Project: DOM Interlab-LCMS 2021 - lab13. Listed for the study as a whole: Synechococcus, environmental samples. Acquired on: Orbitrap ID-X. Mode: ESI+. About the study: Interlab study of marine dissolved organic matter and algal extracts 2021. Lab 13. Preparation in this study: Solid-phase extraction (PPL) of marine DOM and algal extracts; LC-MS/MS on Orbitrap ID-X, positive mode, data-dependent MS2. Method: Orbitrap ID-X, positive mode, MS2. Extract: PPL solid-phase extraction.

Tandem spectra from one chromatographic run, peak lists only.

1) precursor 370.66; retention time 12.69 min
71.16 / 31
81.15 / 41
83.17 / 38
93.16 / 25
95.18 / 62
109.21 / 58
121.18 / 53
121.22 / 28
123.24 / 48
133.23 / 28
165.25 / 40
227.35 / 100
293.54 / 38
303.53 / 26
321.56 / 40
329.54 / 29
370.80 / 64

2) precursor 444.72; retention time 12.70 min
81.15 / 8
84.13 / 11
95.18 / 8
109.21 / 10
121.22 / 7
135.15 / 19
136.18 / 14
144.21 / 100
176.21 / 91
178.23 / 16
235.44 / 7
317.56 / 12
335.59 / 7
345.58 / 15
349.62 / 7
363.61 / 17
377.64 / 25
395.67 / 14

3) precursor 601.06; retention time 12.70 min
87.13 / 6
89.15 / 100
90.15 / 4
130.22 / 9
131.20 / 3
133.22 / 87
134.22 / 6
173.54 / 2
177.29 / 25
221.36 / 6
283.46 / 4
327.53 / 4
371.60 / 5
415.67 / 92
416.67 / 21
584.02 / 3
601.06 / 36

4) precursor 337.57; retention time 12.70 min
69.14 / 6
95.18 / 8
107.19 / 5
109.21 / 8
121.22 / 5
151.23 / 6
175.32 / 5
221.37 / 6
231.44 / 6
235.40 / 7
249.43 / 16
277.49 / 53
278.49 / 6
305.51 / 100
306.52 / 12
337.57 / 5

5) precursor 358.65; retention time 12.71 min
69.14 / 75
83.17 / 43
95.18 / 34
97.20 / 64
109.21 / 34
111.23 / 30
115.15 / 8
121.22 / 25
137.23 / 31
155.26 / 62
179.32 / 24
263.50 / 90
281.53 / 43
291.52 / 76
309.55 / 100
327.58 / 85
341.61 / 30
358.70 / 23

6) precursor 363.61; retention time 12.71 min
69.14 / 4
81.15 / 4
83.17 / 5
89.15 / 13
95.18 / 5
107.19 / 4
109.21 / 6
121.22 / 4
123.24 / 4
133.22 / 9
135.25 / 4
151.25 / 6
173.54 / 10
195.32 / 10
331.55 / 4
363.44 / 3
363.61 / 100
363.67 / 3

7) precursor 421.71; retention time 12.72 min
69.14 / 5
71.16 / 5
81.15 / 5
95.18 / 7
107.19 / 5
109.21 / 8
121.22 / 6
123.20 / 5
123.24 / 4
135.25 / 4
151.26 / 4
167.27 / 4
173.54 / 5
277.49 / 11
309.55 / 9
389.65 / 7
421.67 / 37
421.71 / 100

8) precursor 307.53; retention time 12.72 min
81.15 / 11
93.16 / 8
95.18 / 11
109.21 / 11
121.22 / 9
123.24 / 13
133.23 / 8
151.26 / 11
165.25 / 9
229.42 / 9
247.45 / 24
257.45 / 13
275.47 / 100
276.48 / 8
307.53 / 27
307.57 / 9

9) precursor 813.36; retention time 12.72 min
95.18 / 3
109.21 / 3
123.24 / 2
173.55 / 2
191.19 / 2
239.47 / 7
313.58 / 100
314.59 / 27
331.61 / 2
465.71 / 4
539.82 / 14
540.83 / 6
552.05 / 43
553.06 / 31

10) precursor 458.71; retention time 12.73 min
95.18 / 11
109.21 / 15
121.22 / 9
135.25 / 9
149.28 / 9
158.24 / 8
163.31 / 6
191.37 / 21
192.26 / 8
205.40 / 8
222.26 / 21
236.29 / 96
237.29 / 8
362.57 / 7
380.60 / 13
440.68 / 100
441.68 / 28
458.71 / 21

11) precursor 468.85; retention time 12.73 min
71.16 / 2
81.15 / 3
89.15 / 67
90.15 / 3
95.18 / 3
107.19 / 2
109.21 / 3
121.22 / 3
130.22 / 2
133.22 / 50
134.22 / 2
177.29 / 15
195.32 / 4
239.39 / 7
283.46 / 100
284.46 / 13
451.81 / 7
468.85 / 4

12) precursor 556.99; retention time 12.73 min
87.13 / 3
89.15 / 99
90.15 / 4
130.22 / 8
131.20 / 2
133.22 / 89
134.22 / 6
173.54 / 4
177.29 / 28
178.29 / 2
221.36 / 5
283.46 / 5
299.55 / 3
327.53 / 5
371.60 / 100
372.60 / 26
539.95 / 3
556.99 / 23

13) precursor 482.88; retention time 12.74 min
83.17 / 5
87.13 / 5
89.15 / 71
95.18 / 5
107.19 / 4
109.21 / 8
121.22 / 6
133.22 / 47
173.54 / 10
177.29 / 17
195.32 / 5
239.39 / 5
283.46 / 100
284.46 / 14
465.84 / 11
466.84 / 4
482.77 / 5
482.88 / 6

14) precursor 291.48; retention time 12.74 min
67.12 / 21
81.15 / 18
93.16 / 19
95.18 / 16
107.19 / 22
109.21 / 20
121.22 / 17
146.84 / 4
151.26 / 14
165.25 / 100
171.27 / 13
193.31 / 25
245.43 / 21
251.30 / 6
263.46 / 14
291.46 / 26
291.48 / 60
291.52 / 37

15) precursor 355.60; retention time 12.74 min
81.15 / 6
85.19 / 14
95.18 / 13
113.21 / 13
155.26 / 15
163.24 / 8
179.28 / 12
181.30 / 32
211.34 / 11
263.46 / 34
273.46 / 7
291.48 / 100
291.52 / 7
292.49 / 18
323.54 / 55
324.55 / 9
355.77 / 8

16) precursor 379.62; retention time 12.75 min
69.14 / 2
71.16 / 2
81.15 / 3
89.15 / 9
95.18 / 3
107.19 / 2
109.21 / 4
121.22 / 2
123.24 / 2
133.22 / 4
135.25 / 2
173.54 / 4
195.32 / 16
329.57 / 2
347.60 / 4
363.67 / 2
379.62 / 100
379.66 / 3

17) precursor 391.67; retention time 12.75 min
67.12 / 16
69.14 / 53
81.15 / 32
83.17 / 40
95.18 / 37
97.20 / 31
109.21 / 31
111.15 / 18
121.22 / 17
133.23 / 22
137.23 / 20
147.26 / 18
149.17 / 12
245.47 / 51
263.50 / 57
295.56 / 25
327.61 / 76
391.68 / 100

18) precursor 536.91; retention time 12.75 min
81.15 / 13
83.17 / 11
95.18 / 22
109.21 / 16
121.22 / 18
135.25 / 24
247.49 / 39
248.49 / 13
265.52 / 100
266.52 / 26
281.57 / 15
282.56 / 48
283.54 / 14
299.60 / 14
339.63 / 85
340.63 / 27
357.65 / 67
358.66 / 23

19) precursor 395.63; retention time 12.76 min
69.14 / 5
81.15 / 6
83.17 / 5
89.15 / 7
95.18 / 9
109.21 / 8
121.22 / 9
133.23 / 4
149.28 / 4
173.54 / 4
195.32 / 7
196.32 / 4
331.56 / 5
345.58 / 12
354.76 / 4
363.61 / 6
395.63 / 100
395.67 / 24

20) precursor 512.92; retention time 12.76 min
89.15 / 71
90.15 / 3
130.22 / 6
133.22 / 70
134.22 / 5
177.29 / 19
221.36 / 3
239.39 / 5
283.46 / 6
327.53 / 100
328.53 / 18
495.88 / 4
496.88 / 2
512.92 / 13

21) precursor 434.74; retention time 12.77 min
69.14 / 5
81.15 / 6
95.18 / 9
107.19 / 6
109.21 / 10
143.21 / 11
157.28 / 10
171.31 / 100
172.31 / 7
173.54 / 10
199.33 / 39
229.37 / 69
230.37 / 6
243.40 / 10
299.52 / 6
385.62 / 6
434.73 / 17
434.76 / 5

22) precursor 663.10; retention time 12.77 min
97.20 / 4
107.19 / 6
125.22 / 6
135.21 / 6
142.26 / 5
152.26 / 3
153.24 / 7
170.29 / 64
171.29 / 5
173.54 / 4
188.31 / 3
189.30 / 4
244.40 / 19
313.58 / 52
314.59 / 10
482.86 / 100
483.87 / 34
495.76 / 3

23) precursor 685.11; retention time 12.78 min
95.14 / 1
95.18 / 1
173.54 / 2
173.55 / 4
210.32 / 6
256.18 / 1
313.58 / 2
428.61 / 5
429.62 / 1
430.52 / 1
497.80 / 14
498.81 / 5
522.90 / 1
534.88 / 1
630.76 / 1
685.11 / 100

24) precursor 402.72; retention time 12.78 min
81.15 / 21
95.18 / 22
109.21 / 25
115.17 / 22
129.15 / 100
139.14 / 23
145.21 / 18
157.17 / 49
185.26 / 62
259.41 / 24
303.53 / 27
307.57 / 23
321.51 / 20
321.56 / 26
335.59 / 24
353.56 / 32
353.62 / 27
402.66 / 24

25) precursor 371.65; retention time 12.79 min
67.12 / 33
69.14 / 28
81.15 / 78
95.18 / 100
109.21 / 75
121.22 / 27
123.24 / 38
135.25 / 25
137.27 / 23
149.28 / 24
261.48 / 43
289.50 / 65
293.54 / 75
294.54 / 24
307.53 / 75
323.58 / 39
371.80 / 61

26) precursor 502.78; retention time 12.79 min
81.15 / 4
95.18 / 4
107.19 / 3
109.21 / 4
121.22 / 4
123.24 / 3
137.27 / 3
202.27 / 3
234.27 / 4
346.47 / 5
366.52 / 4
378.53 / 5
435.74 / 3
461.76 / 5
470.72 / 17
471.73 / 4
502.78 / 100
502.82 / 6

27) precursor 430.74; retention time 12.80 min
81.15 / 11
95.18 / 10
109.21 / 8
123.20 / 9
141.23 / 7
289.50 / 31
303.53 / 15
307.53 / 7
321.56 / 22
331.56 / 100
332.56 / 19
349.58 / 15
363.61 / 75
364.62 / 14
381.64 / 16
395.67 / 12
399.67 / 8
430.75 / 22

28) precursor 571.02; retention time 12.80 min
85.19 / 6
89.15 / 100
95.18 / 6
107.19 / 6
109.17 / 7
109.21 / 6
133.22 / 96
134.22 / 8
173.54 / 18
177.29 / 27
221.36 / 9
283.46 / 7
371.60 / 97
372.60 / 20
553.98 / 16
554.99 / 10
570.87 / 17
571.02 / 30

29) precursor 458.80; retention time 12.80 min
69.14 / 32
81.15 / 49
95.18 / 45
107.19 / 34
109.21 / 55
121.22 / 46
123.24 / 35
139.21 / 52
167.24 / 81
199.29 / 35
333.61 / 42
343.60 / 40
347.64 / 33
361.63 / 100
379.62 / 36
393.69 / 76
411.68 / 39
411.72 / 69

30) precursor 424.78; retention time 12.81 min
89.15 / 48
130.22 / 5
133.22 / 44
134.22 / 2
151.25 / 4
177.29 / 8
195.32 / 4
239.39 / 100
240.39 / 8
365.56 / 4
407.74 / 3

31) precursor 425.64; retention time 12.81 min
89.15 / 65
90.15 / 15
95.18 / 4
109.21 / 4
133.22 / 49
134.22 / 17
151.25 / 5
177.29 / 7
178.29 / 4
195.32 / 3
239.39 / 86
240.39 / 67
281.41 / 6
365.56 / 21
366.56 / 4
375.66 / 2
408.74 / 3
425.64 / 100

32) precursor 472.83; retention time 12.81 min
69.14 / 34
81.15 / 58
95.18 / 61
107.19 / 42
109.21 / 63
121.22 / 50
123.24 / 32
133.23 / 36
135.25 / 41
149.28 / 32
237.38 / 36
241.38 / 52
255.41 / 72
361.60 / 44
375.66 / 61
393.65 / 100
407.72 / 41
425.71 / 79

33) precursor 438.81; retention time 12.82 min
71.16 / 8
85.19 / 8
89.15 / 53
93.16 / 4
95.18 / 5
107.19 / 5
109.21 / 14
121.22 / 5
130.22 / 5
133.22 / 51
151.25 / 4
177.29 / 9
195.32 / 4
239.39 / 100
240.39 / 8
421.77 / 24
422.77 / 5
438.73 / 8

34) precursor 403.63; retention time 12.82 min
95.18 / 17
121.22 / 15
129.15 / 100
135.25 / 15
139.14 / 27
157.17 / 45
185.26 / 60
203.33 / 23
259.41 / 16
263.46 / 46
291.48 / 18
295.52 / 28
323.54 / 17
327.58 / 21
363.61 / 18
373.63 / 26
403.65 / 16
403.68 / 15

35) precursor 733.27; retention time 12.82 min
85.19 / 11
87.13 / 13
89.15 / 100
97.20 / 7
117.21 / 10
133.22 / 59
134.22 / 6
146.86 / 6
173.54 / 7
177.29 / 29
221.36 / 8
257.50 / 8
309.50 / 6
547.88 / 31
548.88 / 14
716.24 / 19
717.23 / 6
733.28 / 50

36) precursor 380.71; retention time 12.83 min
89.15 / 51
107.18 / 4
117.17 / 4
130.22 / 4
133.22 / 30
151.25 / 6
177.29 / 6
195.32 / 100
196.32 / 7
380.63 / 3

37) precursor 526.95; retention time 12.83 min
71.16 / 8
89.15 / 94
95.18 / 5
109.21 / 6
121.22 / 5
133.22 / 90
134.22 / 6
173.54 / 10
177.29 / 24
221.36 / 6
283.46 / 7
327.53 / 100
328.53 / 23
509.91 / 20
510.91 / 11
526.80 / 5
526.84 / 10
526.95 / 18

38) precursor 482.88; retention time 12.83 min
71.16 / 8
81.15 / 3
83.17 / 4
85.19 / 6
89.15 / 72
95.18 / 4
109.21 / 5
121.22 / 4
133.22 / 59
177.29 / 20
195.32 / 5
239.39 / 4
283.46 / 100
284.46 / 15
465.84 / 25
466.85 / 9
482.74 / 11
482.88 / 6

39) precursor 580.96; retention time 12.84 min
95.18 / 21
107.19 / 15
109.21 / 22
121.22 / 15
123.24 / 14
133.23 / 23
135.21 / 13
135.25 / 13
173.54 / 43
244.41 / 67
245.42 / 14
316.50 / 47
386.65 / 23
412.66 / 24
444.72 / 72
445.72 / 33
549.88 / 100
550.88 / 49

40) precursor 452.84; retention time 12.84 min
81.15 / 8
83.17 / 8
89.15 / 62
95.18 / 15
107.19 / 10
109.21 / 8
121.22 / 9
123.24 / 10
133.22 / 40
135.25 / 9
163.24 / 15
170.20 / 10
173.55 / 11
177.29 / 10
239.39 / 100
240.39 / 11
452.72 / 22
452.75 / 13

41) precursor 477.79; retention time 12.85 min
69.14 / 36
81.15 / 41
95.18 / 45
107.19 / 53
109.21 / 71
119.20 / 39
123.24 / 32
125.22 / 37
133.22 / 31
133.23 / 39
135.25 / 41
147.26 / 36
151.26 / 29
156.19 / 37
402.67 / 100
417.75 / 36
430.69 / 41
431.71 / 37

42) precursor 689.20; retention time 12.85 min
85.19 / 10
87.13 / 10
89.15 / 100
117.21 / 7
130.22 / 7
131.20 / 4
133.22 / 78
134.22 / 5
173.54 / 19
177.29 / 26
221.36 / 7
257.50 / 10
301.57 / 7
503.81 / 28
504.81 / 8
672.16 / 22
673.17 / 13
689.20 / 51

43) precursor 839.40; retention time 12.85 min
95.18 / 6
109.21 / 7
173.53 / 5
173.54 / 29
239.47 / 8
247.49 / 6
265.52 / 12
313.58 / 100
314.59 / 36
339.63 / 79
340.63 / 39
465.71 / 7
539.82 / 17
540.83 / 13
565.86 / 9
578.09 / 60
579.10 / 62
583.83 / 32

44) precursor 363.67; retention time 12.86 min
69.14 / 5
71.16 / 8
81.15 / 5
89.15 / 100
95.18 / 6
107.18 / 6
109.21 / 5
121.22 / 6
130.22 / 5
133.22 / 48
151.25 / 19
177.29 / 9
195.32 / 94
196.32 / 8
331.56 / 9
363.61 / 38

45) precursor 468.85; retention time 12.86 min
89.15 / 60
90.15 / 2
130.22 / 6
133.22 / 47
134.22 / 2
177.29 / 16
195.32 / 4
239.39 / 4
283.46 / 100
284.46 / 12
451.81 / 7
468.85 / 6

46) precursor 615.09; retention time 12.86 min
81.15 / 5
85.19 / 4
87.13 / 9
89.15 / 100
117.21 / 5
133.22 / 94
173.54 / 20
177.29 / 27
221.36 / 5
283.46 / 4
327.53 / 6
371.59 / 4
415.67 / 84
416.67 / 19
598.05 / 15
599.05 / 9
614.95 / 10
615.09 / 46

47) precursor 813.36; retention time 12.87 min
95.18 / 5
109.21 / 3
123.24 / 2
239.47 / 9
257.50 / 3
313.58 / 100
314.59 / 30
331.61 / 2
465.71 / 5
539.82 / 16
540.83 / 6
552.05 / 37
553.05 / 29

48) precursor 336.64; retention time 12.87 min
59.11 / 7
71.16 / 5
85.15 / 3
85.19 / 4
89.15 / 34
95.18 / 4
117.17 / 30
130.22 / 5
133.22 / 7
135.25 / 3
151.25 / 54
173.54 / 3
179.27 / 7
221.37 / 100
305.51 / 11
305.55 / 4

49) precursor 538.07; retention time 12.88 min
95.18 / 3
109.21 / 4
121.22 / 3
173.54 / 6
173.55 / 3
204.23 / 4
281.57 / 36
282.56 / 100
283.56 / 21
299.60 / 34
300.61 / 10
489.77 / 3
503.84 / 3
521.83 / 3
537.82 / 3
537.87 / 17
537.91 / 3
538.07 / 32

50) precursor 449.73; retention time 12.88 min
69.14 / 4
81.15 / 4
95.18 / 7
97.20 / 4
107.19 / 5
109.21 / 6
113.21 / 4
121.22 / 5
123.24 / 4
125.22 / 4
133.23 / 4
147.26 / 3
168.20 / 35
251.45 / 4
285.49 / 5
418.64 / 9
449.73 / 100
449.77 / 38

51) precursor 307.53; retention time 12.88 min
67.12 / 16
81.15 / 14
93.16 / 14
97.20 / 19
107.16 / 28
107.19 / 34
109.21 / 15
119.20 / 14
125.22 / 30
133.23 / 16
147.26 / 14
149.24 / 43
203.33 / 39
257.45 / 14
275.47 / 100
307.53 / 16

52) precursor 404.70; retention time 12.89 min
97.20 / 24
125.22 / 33
126.22 / 22
135.25 / 18
136.26 / 15
139.25 / 19
153.28 / 18
185.30 / 16
203.33 / 60
204.33 / 51
217.36 / 25
218.36 / 31
231.39 / 31
232.39 / 40
271.46 / 100
374.63 / 54
388.66 / 12

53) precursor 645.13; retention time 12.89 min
85.19 / 11
87.13 / 8
89.15 / 100
90.15 / 4
117.21 / 8
130.22 / 10
133.22 / 82
134.22 / 5
173.54 / 6
177.29 / 28
221.36 / 7
257.50 / 11
301.57 / 9
459.74 / 36
460.74 / 10
628.09 / 37
629.10 / 15
645.13 / 72

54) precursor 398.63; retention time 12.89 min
95.18 / 14
109.21 / 11
119.20 / 6
121.22 / 7
135.25 / 6
149.17 / 9
163.31 / 10
164.23 / 7
189.35 / 6
191.37 / 6
208.27 / 5
294.51 / 6
322.54 / 7
354.59 / 28
355.60 / 7
362.57 / 7
380.60 / 23
398.63 / 100

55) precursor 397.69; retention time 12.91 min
69.14 / 18
81.15 / 28
95.18 / 45
107.19 / 21
109.21 / 37
119.20 / 19
121.22 / 24
123.24 / 23
135.25 / 20
149.17 / 48
163.31 / 25
164.23 / 20
191.37 / 22
208.27 / 14
354.59 / 100
362.57 / 25
380.60 / 87
397.63 / 25

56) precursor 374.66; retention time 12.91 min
81.15 / 6
95.18 / 9
109.21 / 4
111.15 / 12
121.22 / 7
135.25 / 6
237.46 / 15
247.45 / 5
265.48 / 19
275.47 / 11
293.50 / 39
294.51 / 7
311.53 / 100
312.53 / 20
325.56 / 28
326.56 / 6

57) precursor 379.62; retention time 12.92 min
69.14 / 2
71.16 / 2
81.15 / 2
89.15 / 49
95.18 / 2
107.18 / 4
107.19 / 2
109.21 / 3
121.22 / 2
133.22 / 29
151.25 / 5
177.29 / 7
195.32 / 100
347.60 / 3
361.63 / 4
363.67 / 4
379.62 / 55
379.66 / 10

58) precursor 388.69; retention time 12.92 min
67.12 / 25
81.15 / 45
95.18 / 52
109.21 / 37
123.24 / 25
135.25 / 17
243.45 / 21
261.48 / 45
263.50 / 21
279.51 / 28
289.50 / 62
293.54 / 100
294.54 / 19
307.53 / 70
325.56 / 66
339.59 / 71

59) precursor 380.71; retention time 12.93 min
71.16 / 3
89.15 / 53
95.18 / 2
107.18 / 4
133.22 / 30
151.25 / 5
177.29 / 6
195.32 / 100
196.32 / 8
363.67 / 4
380.60 / 3
380.63 / 5

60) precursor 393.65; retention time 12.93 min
71.16 / 7
85.15 / 2
85.19 / 4
89.15 / 19
95.18 / 3
107.19 / 2
109.21 / 3
123.24 / 2
133.22 / 10
137.27 / 3
177.29 / 3
195.32 / 34
361.63 / 3
377.70 / 19
393.62 / 5
393.65 / 100
393.69 / 3
393.71 / 2
